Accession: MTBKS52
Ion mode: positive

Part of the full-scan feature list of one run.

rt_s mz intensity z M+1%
917 145.960 7.1e1 - -
917 525.531 4.9e1 - -
917 609.625 4.4e1 - -
917 700.712 2.2e1 - -
917 306.892 1.6e1 - -
917 740.650 1.3e1 - -
917 582.589 7.2e1 - -
917 732.748 2.2e1 - -
918 662.658 6.2e1 - -
918 691.687 2.7e1 - -
918 345.242 6.3e1 - -
918 633.609 5.3e1 - -
918 656.619 5.0e1 - -
918 626.588 4.3e1 - -
918 513.513 2.8e1 - -
918 102.510 1.4e1 - -
919 371.109 9.4e1 - -
919 537.523 6.1e1 - -
919 579.561 6.1e1 - -
919 623.633 4.6e1 - -
919 680.692 3.5e1 - -
919 179.007 2.5e1 - -
919 596.608 8.3e1 - -
919 624.638 7.1e1 - -
919 509.485 3.6e1 - -
919 284.912 2.3e1 - -
919 507.456 2.1e1 - -
920 594.607 1.0e2 - -
920 243.891 6.3e1 - -
920 591.574 5.8e1 - -
920 674.664 5.0e1 - -
920 648.644 7.8e1 - -
920 593.577 5.7e1 - -
920 708.717 2.8e1 - -
921 532.500 6.7e1 - -
921 482.470 5.5e1 - -
921 511.506 4.3e1 - -
921 628.570 4.3e1 - -
921 637.659 3.8e1 - -
921 601.548 3.8e1 - -
921 379.255 3.1e1 - -
921 450.402 2.2e1 - -
921 608.622 9.0e1 - -
921 508.488 7.6e1 - -
922 223.993 9.6e1 - -
922 664.665 6.9e1 - -
922 465.435 1.2e1 - -
922 554.566 1.0e2 - -
922 534.512 9.0e1 - -
922 496.490 8.1e1 - -
922 115.965 5.7e1 - -
922 638.653 5.6e1 - -
922 514.526 3.3e1 - -
923 526.537 1.0e2 1 45
923 588.553 8.4e1 - -
923 506.462 5.3e1 - -
923 677.694 3.4e1 - -
923 413.277 2.7e1 - -
923 730.712 2.2e1 - -
923 188.984 2.0e1 - -
923 464.412 1.9e1 - -
923 522.507 1.1e2 - -
923 568.575 9.3e1 - -
923 560.521 9.0e1 - -
923 520.490 7.7e1 - -
923 494.472 7.2e1 - -
923 570.568 5.5e1 - -
923 485.500 2.1e1 - -
924 512.514 7.9e1 - -
924 498.506 6.0e1 - -
924 577.559 5.8e1 - -
924 672.637 5.2e1 - -
924 714.665 2.4e1 - -
924 494.480 6.8e1 - -
924 586.525 6.3e1 - -
924 660.635 5.9e1 - -
924 700.640 2.5e1 - -
925 694.741 2.1e1 - -
925 144.986 7.7e1 - -
925 650.662 7.7e1 - -
925 633.625 5.9e1 - -
925 563.527 5.8e1 - -
925 609.638 5.0e1 - -
925 575.538 4.7e1 - -
925 746.765 2.1e1 - -
926 650.642 7.6e1 - -
926 525.522 5.5e1 - -
926 138.982 4.2e1 - -
926 137.971 2.6e1 - -
926 100.960 2.6e1 - -
926 101.968 1.5e1 - -
926 666.671 5.5e1 - -
926 383.279 5.3e1 - -
927 634.623 8.4e1 - -
927 662.655 6.8e1 - -
927 600.552 6.8e1 - -
927 577.564 6.2e1 - -
927 595.601 5.9e1 - -
927 492.459 4.4e1 - -
927 512.523 8.3e1 - -
927 495.463 2.7e1 - -
927 721.730 2.1e1 - -
928 630.597 7.5e1 - -
928 553.539 7.5e1 - -
928 656.598 5.6e1 - -
928 117.967 2.2e1 - -
928 140.999 9.9e1 - -
928 508.493 8.8e1 - -
928 223.997 8.0e1 - -
928 635.616 4.6e1 - -
928 629.603 3.2e1 - -
928 671.621 2.7e1 - -
929 660.644 7.4e1 - -
929 484.494 5.9e1 - -
929 589.554 4.8e1 - -
929 556.579 4.4e1 - -
929 544.501 4.3e1 - -
929 547.503 3.8e1 - -
930 574.538 1.1e2 - -
930 602.570 8.7e1 - -
930 646.631 8.4e1 - -
930 635.636 4.9e1 - -
930 480.456 4.6e1 - -
930 675.661 4.3e1 - -
930 625.683 2.7e1 - -
930 149.933 1.3e1 - -
930 520.497 8.1e1 - -
930 586.544 6.8e1 - -
931 674.647 5.6e1 - -
931 688.684 5.0e1 - -
931 492.467 4.5e1 - -
931 622.624 1.0e2 - -
931 100.013 5.6e1 - -
931 101.508 3.3e1 - -
931 313.906 2.2e1 - -
931 481.462 1.9e1 - -
932 510.503 1.0e2 - -
932 588.548 1.0e2 - -
932 591.569 7.9e1 - -
932 551.540 7.7e1 - -
932 662.651 6.9e1 - -
932 494.467 6.4e1 - -
932 117.959 1.8e1 - -
932 165.993 4.2e1 - -
932 495.480 2.6e1 - -
932 696.607 2.0e1 - -
933 560.524 9.2e1 - -
933 520.486 7.4e1 - -
933 579.573 7.3e1 - -
933 644.603 6.9e1 - -
933 614.561 5.3e1 - -
933 589.539 5.2e1 - -
933 702.684 4.5e1 - -
933 689.661 3.1e1 - -
933 526.538 1.0e2 1 46
933 660.637 7.8e1 - -
933 678.681 5.1e1 - -
933 669.572 1.3e1 - -
934 482.471 6.6e1 - -
934 138.978 2.4e1 - -
934 482.462 6.5e1 - -
934 549.519 5.7e1 - -
934 515.535 1.9e1 - -
934 156.995 1.3e1 - -
935 508.489 8.6e1 - -
935 553.557 6.5e1 - -
935 661.644 4.5e1 - -
935 687.663 3.6e1 - -
935 472.477 2.0e1 - -
935 664.673 8.2e1 - -
935 649.645 6.2e1 - -
935 492.457 5.1e1 - -
935 408.343 3.9e1 - -
935 383.283 3.0e1 - -
935 490.421 2.4e1 - -
936 574.536 9.9e1 - -
936 506.469 6.3e1 - -
936 563.529 6.0e1 - -
936 688.662 4.9e1 - -
936 497.462 2.3e1 - -
936 616.591 1.0e2 - -
936 512.519 8.6e1 - -
936 595.584 5.7e1 - -
936 480.461 4.3e1 - -
936 499.491 2.6e1 - -
936 927.274 1.3e1 - -
937 496.484 8.3e1 - -
937 565.556 8.2e1 - -
937 690.689 5.9e1 - -
937 468.458 4.4e1 - -
937 535.493 4.0e1 - -
937 728.710 2.9e1 - -
937 137.967 1.3e1 - -
937 634.635 1.0e2 1 55
937 520.495 7.8e1 - -
937 569.563 5.3e1 - -
937 110.022 2.5e1 - -
937 456.455 2.3e1 - -
938 636.647 1.0e2 - -
938 546.505 8.9e1 - -
